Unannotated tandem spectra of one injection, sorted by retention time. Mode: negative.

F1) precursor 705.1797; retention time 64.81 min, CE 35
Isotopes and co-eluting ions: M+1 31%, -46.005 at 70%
515.0919|3; 619.0295|4; 660.1832|10; 661.2652|100

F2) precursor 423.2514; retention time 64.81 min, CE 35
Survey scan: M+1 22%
255.2260|100

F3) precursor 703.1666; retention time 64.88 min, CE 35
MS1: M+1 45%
451.1931|5; 617.0005|3; 659.1098|100

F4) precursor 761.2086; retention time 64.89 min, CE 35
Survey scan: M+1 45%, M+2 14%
409.2543|11; 425.1943|4; 427.2670|53; 451.1327|14; 452.9985|6; 469.0547|12; 471.0241|4; 473.2694|5; 495.2106|4; 509.2994|22; 571.0582|47; 573.2352|79; 597.2850|3; 615.1763|100; 616.6003|3; 617.2250|44; 621.4233|4; 655.2836|20; 659.0724|9; 674.9089|2; 699.1241|3; 714.5969|3; 715.8026|2; 717.3601|19; 743.0527|2; 743.6578|4

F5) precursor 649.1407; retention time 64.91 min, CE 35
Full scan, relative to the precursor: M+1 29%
313.1410|2; 434.1703|3; 474.0036|3; 585.6098|3; 604.2446|17; 605.4854|10; 606.1345|100; 608.1270|6; 629.0379|3; 631.0195|3; 631.9848|5; 632.6603|2

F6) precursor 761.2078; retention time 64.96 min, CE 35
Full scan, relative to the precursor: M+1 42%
409.2225|15; 425.3582|6; 427.2973|59; 451.1705|5; 453.2376|10; 469.2097|9; 473.2349|5; 509.1468|12; 571.1573|61; 573.2236|64; 597.0291|2; 615.2292|100; 617.1255|40; 621.4904|4; 655.2904|21; 659.0688|12; 673.4711|2; 699.0972|5; 714.7446|3; 717.0944|13; 743.2748|6

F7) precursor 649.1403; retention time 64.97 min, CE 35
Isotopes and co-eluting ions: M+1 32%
313.2731|2; 314.2933|3; 396.0560|2; 466.1219|2; 478.3655|2; 521.4999|2; 564.1215|4; 603.8955|17; 604.8956|3; 606.2499|100; 630.1351|3; 632.3273|4

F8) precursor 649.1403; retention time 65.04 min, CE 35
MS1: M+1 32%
507.3126|2; 605.2215|100; 630.2383|2

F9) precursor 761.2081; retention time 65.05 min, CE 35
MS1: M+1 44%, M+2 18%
409.1212|12; 425.2062|4; 427.1716|48; 451.1319|4; 453.2675|5; 469.2521|14; 471.1386|7; 491.2051|3; 509.3116|16; 513.1120|2; 571.1844|66; 573.2136|61; 605.4497|3; 615.1579|100; 617.0939|47; 621.5552|4; 655.2160|16; 659.0036|7; 698.6676|2; 699.3015|2; 700.1634|3; 715.0486|2; 715.8645|3; 717.1428|18; 737.7301|4; 742.9931|3

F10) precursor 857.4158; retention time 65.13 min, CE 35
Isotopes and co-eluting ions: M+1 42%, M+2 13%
241.2854|7; 259.1764|14; 277.2746|7; 278.0653|4; 279.2615|100; 280.0701|4; 281.3214|5; 297.2216|8; 315.2312|8; 375.0929|3; 409.2775|10; 413.2468|11; 414.1716|5; 415.3362|55; 521.5134|2; 575.4280|5; 576.3928|5; 577.4333|83; 578.3670|6; 579.5222|4; 594.3368|14; 595.2983|17; 596.3069|7; 622.4835|6; 656.2712|7; 693.4439|2; 709.0368|2; 764.5489|2; 770.4932|17; 789.6624|8; 795.3626|4; 796.9863|2; 811.2964|8; 813.3354|23; 829.7995|3; 835.2772|3

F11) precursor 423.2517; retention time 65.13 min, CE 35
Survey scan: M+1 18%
136.9610|10; 158.9956|6; 167.0957|57; 185.0596|74; 219.2636|15; 232.0350|10; 243.2189|9; 321.2113|11; 331.1827|6; 339.3524|10; 341.2575|6; 342.0298|4; 362.9037|14; 376.8967|32; 379.3210|57; 380.1277|8; 382.9707|6; 387.2728|26; 388.3158|11; 395.3191|21; 403.1721|17; 404.4283|5; 405.3473|100; 406.0303|8

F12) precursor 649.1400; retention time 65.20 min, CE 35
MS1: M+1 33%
420.6584|3; 529.2573|3; 581.3625|2; 588.6702|4; 604.6733|18; 605.2972|100; 630.5186|4; 631.2817|3

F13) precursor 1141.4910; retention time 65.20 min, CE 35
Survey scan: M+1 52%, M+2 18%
808.2737|24; 834.4928|2; 867.7574|20; 868.5359|100; 952.4591|3; 955.3005|3; 1011.9236|10; 1012.5723|28; 1035.3005|2; 1048.5037|9; 1063.5198|6; 1079.4224|4; 1081.3733|25; 1097.5111|2; 1123.4138|84

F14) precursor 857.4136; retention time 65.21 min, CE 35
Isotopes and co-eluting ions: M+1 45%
241.0438|12; 242.1232|6; 279.2754|61; 281.3134|9; 297.2077|9; 413.1411|9; 415.2054|100; 417.3871|12; 422.1792|5; 490.6750|4; 526.4246|5; 563.3726|4; 575.4469|5; 577.2333|78; 577.8787|23; 578.4874|7; 581.2239|3; 587.3547|5; 593.3704|6; 594.5653|5; 595.2613|15; 597.6981|4; 606.1420|3; 649.3786|4; 669.3450|4; 677.0021|4; 693.6635|3; 725.4267|8; 739.0380|5; 770.3796|16; 779.4232|5; 794.9059|3; 797.4442|4; 811.2282|12; 813.1485|14; 839.2639|5

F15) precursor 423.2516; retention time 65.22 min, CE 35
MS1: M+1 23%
166.8868|2; 255.2101|100

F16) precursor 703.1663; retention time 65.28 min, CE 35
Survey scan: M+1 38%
451.2039|5; 615.2887|4; 617.2195|4; 659.0352|100

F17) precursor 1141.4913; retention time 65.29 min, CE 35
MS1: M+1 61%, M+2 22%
808.1908|29; 834.5557|4; 866.7565|4; 867.9238|35; 868.5596|100; 909.4532|4; 952.5200|5; 955.4536|3; 1011.3556|4; 1012.5192|39; 1035.5027|2; 1047.7043|3; 1048.3872|7; 1063.2450|9; 1079.4537|5; 1080.8262|8; 1081.5481|22; 1096.4398|2; 1097.6523|4; 1122.7197|7; 1123.3900|94; 1124.1321|4

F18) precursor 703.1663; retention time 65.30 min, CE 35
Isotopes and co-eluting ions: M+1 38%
451.1287|4; 452.1886|3; 616.1388|3; 618.1553|4; 658.4781|5; 659.1611|51; 660.1776|100

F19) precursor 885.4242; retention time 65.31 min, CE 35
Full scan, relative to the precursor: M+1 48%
268.1669|5; 486.2343|4; 503.6589|7; 504.3532|20; 591.2664|3; 724.5437|2; 736.3164|30; 754.2045|6; 768.3966|9; 780.4387|5; 798.3818|16; 822.7730|7; 823.4023|53; 824.3220|2; 841.4343|13; 855.3936|100; 866.8681|7; 867.4799|80

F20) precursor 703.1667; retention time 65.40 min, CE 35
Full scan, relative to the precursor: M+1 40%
451.2435|6; 615.2773|3; 617.0519|3; 659.1857|100

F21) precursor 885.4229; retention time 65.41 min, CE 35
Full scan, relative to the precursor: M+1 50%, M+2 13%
268.1815|4; 486.3130|5; 504.2691|28; 522.1860|4; 723.1769|2; 735.7143|3; 736.3834|30; 754.4102|7; 768.4332|11; 780.4249|6; 798.3738|18; 823.3287|64; 837.3353|5; 841.3945|11; 849.4895|2; 854.7408|9; 855.4312|100; 866.2069|3; 867.3055|95

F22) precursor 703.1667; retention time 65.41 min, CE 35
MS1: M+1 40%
451.2604|3; 452.2397|3; 618.1771|2; 659.1330|51; 660.2033|100

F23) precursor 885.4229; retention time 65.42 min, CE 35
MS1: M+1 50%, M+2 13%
249.1320|2; 486.0773|3; 487.3236|3; 504.3179|10; 505.2516|7; 724.7051|2; 737.2512|19; 755.4795|9; 769.2154|6; 781.4458|4; 799.4316|16; 824.3712|65; 838.3168|12; 842.4407|8; 850.5662|2; 853.9189|2; 856.3450|100; 868.3198|83

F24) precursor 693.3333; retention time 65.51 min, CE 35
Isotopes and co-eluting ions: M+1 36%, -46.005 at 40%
279.2691|2; 397.2453|7; 415.1711|3; 647.2112|100; 649.0123|2

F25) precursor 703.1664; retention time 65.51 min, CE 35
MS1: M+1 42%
451.1850|4; 615.1570|2; 617.1580|3; 659.0932|100

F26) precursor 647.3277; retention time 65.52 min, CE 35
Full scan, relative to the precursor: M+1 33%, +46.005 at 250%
235.0490|6; 249.1875|5; 253.1089|6; 305.2396|3; 397.2408|100; 415.1575|48; 587.1807|2

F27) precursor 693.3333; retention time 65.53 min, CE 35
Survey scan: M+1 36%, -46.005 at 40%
278.2365|4; 279.1953|22; 332.2784|3; 397.3518|13; 398.0680|3; 412.9435|6; 414.3231|4; 415.4824|17; 418.3690|4; 431.3980|7; 433.4141|5; 446.0471|8; 450.4495|2; 465.4066|4; 517.6249|3; 555.1799|2; 606.3035|2; 608.6120|2; 610.4973|5; 616.2029|3; 627.3077|4; 630.6645|5; 647.2941|64; 648.3278|100; 650.0007|8; 664.1508|3; 673.2556|7; 674.8891|5; 675.5804|10; 676.4243|4

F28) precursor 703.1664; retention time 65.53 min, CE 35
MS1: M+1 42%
616.4074|3; 618.2618|9; 659.1362|36; 660.2301|100

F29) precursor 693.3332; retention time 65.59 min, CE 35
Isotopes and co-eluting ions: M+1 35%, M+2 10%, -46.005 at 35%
397.2585|6; 415.1594|2; 647.1733|100

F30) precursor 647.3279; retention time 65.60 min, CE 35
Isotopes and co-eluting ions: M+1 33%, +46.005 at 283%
235.1495|6; 249.2076|4; 253.1993|7; 287.1955|3; 305.2924|3; 397.2805|100; 415.1988|51

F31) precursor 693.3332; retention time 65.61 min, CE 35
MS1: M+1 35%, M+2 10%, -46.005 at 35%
211.1032|8; 277.3132|22; 280.2484|19; 363.8852|6; 397.2471|10; 413.3438|22; 415.1637|16; 416.2768|9; 431.5092|3; 433.2839|7; 434.1053|9; 457.3452|3; 471.5359|7; 502.5201|2; 532.2484|2; 541.7225|4; 548.0584|2; 564.0118|5; 567.5550|4; 590.3952|2; 596.3099|4; 607.5531|5; 613.2326|12; 619.4088|3; 622.2754|4; 633.4854|15; 647.0709|35; 648.1415|100; 649.0771|7; 656.2349|9; 662.4235|5; 663.2589|13; 673.1835|6; 675.2873|14

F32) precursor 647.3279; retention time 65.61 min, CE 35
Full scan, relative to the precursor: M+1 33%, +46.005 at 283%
235.0582|7; 236.1958|4; 250.3083|3; 253.1205|8; 254.2895|3; 287.2762|2; 305.1931|4; 379.2289|2; 397.1977|100; 398.1243|69; 415.1773|52; 416.2643|36; 606.2337|3

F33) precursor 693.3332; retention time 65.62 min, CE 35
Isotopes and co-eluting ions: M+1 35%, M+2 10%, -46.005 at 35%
269.1130|5; 277.2724|3; 278.1867|7; 279.3297|100; 280.1932|3; 398.2582|3; 399.0790|9; 415.3021|77; 433.3671|31; 438.4658|2; 447.1158|3; 503.4247|3; 507.4172|2; 537.6760|3; 546.3572|2; 609.5942|2; 621.1921|2; 627.1898|3; 631.0818|15; 635.5527|6; 647.3687|2; 649.2220|51; 651.4703|12; 653.4601|6; 677.0562|4

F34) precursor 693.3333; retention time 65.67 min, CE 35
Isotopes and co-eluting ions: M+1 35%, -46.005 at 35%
397.2559|9; 415.3732|3; 647.1903|100

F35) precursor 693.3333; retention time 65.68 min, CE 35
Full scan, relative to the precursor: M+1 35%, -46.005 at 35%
269.2837|2; 277.2634|13; 279.2070|16; 320.9691|3; 397.2198|5; 413.4522|15; 415.0889|5; 423.1876|2; 423.9133|3; 433.3938|5; 449.9020|3; 471.8674|5; 537.5381|4; 545.2917|2; 573.2727|3; 574.2879|2; 597.8820|5; 600.4754|3; 603.8555|2; 614.2896|3; 621.4193|4; 622.3214|2; 629.7285|3; 634.4969|2; 641.3890|2; 647.0386|31; 648.2161|100; 649.6459|7; 651.2025|4; 664.2272|3; 676.6795|3

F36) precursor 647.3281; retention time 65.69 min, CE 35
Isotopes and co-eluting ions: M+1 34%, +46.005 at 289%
235.0759|5; 249.2110|5; 253.1488|7; 287.1715|3; 305.1125|3; 397.1189|100; 415.2432|51

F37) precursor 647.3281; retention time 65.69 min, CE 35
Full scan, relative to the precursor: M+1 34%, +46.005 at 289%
235.0415|5; 236.1713|2; 249.2580|5; 253.1447|9; 254.0685|2; 287.1845|3; 397.2122|100; 398.2322|65; 415.1922|48; 416.2950|26

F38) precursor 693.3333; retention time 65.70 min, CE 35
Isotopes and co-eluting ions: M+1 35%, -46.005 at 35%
279.2734|100; 313.3589|4; 413.7255|3; 415.3460|67; 432.3368|3; 433.3004|29; 441.2627|2; 533.4197|2; 603.1992|3; 607.4028|3; 617.1818|3; 621.4452|6; 622.7513|3; 630.0935|3; 631.0842|22; 635.6825|4; 637.4389|3; 642.8027|5; 648.6046|15; 649.2971|36; 651.0824|11; 653.3386|6; 665.1428|2; 677.1428|7; 678.2316|4; 686.7385|4

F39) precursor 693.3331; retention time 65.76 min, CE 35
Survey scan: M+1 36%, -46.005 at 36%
268.7879|6; 277.2408|4; 279.3314|100; 398.2832|3; 399.1874|8; 413.1725|5; 415.2401|100; 417.3969|7; 433.2722|54; 435.2117|3; 443.2322|3; 473.4008|4; 519.0870|9; 523.4028|2; 533.2772|2; 545.4987|3; 564.2650|3; 579.2103|3; 605.1220|3; 623.0052|2; 631.1904|51; 633.3528|6; 634.7551|8; 635.3854|15; 647.8280|25; 649.1248|57; 651.0156|16; 653.1917|13; 659.3305|5; 676.6218|8; 677.4050|7

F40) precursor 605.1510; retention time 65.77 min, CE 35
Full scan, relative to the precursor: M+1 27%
269.1439|100; 311.1173|4; 443.2048|7; 455.0877|4; 473.1157|34; 545.2293|32; 563.2772|73; 586.5978|2

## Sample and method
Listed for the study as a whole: Petroselinum crispum, blank sample
Instrument: LTQ-FT (Thermo Fisher Scientific)
Run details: organism: Petroselinum crispum; treatment: greenhouse grown, 34S labeled; tissue: shoot; cultivar: Paramount
Study: LC-MS analysis of parsley
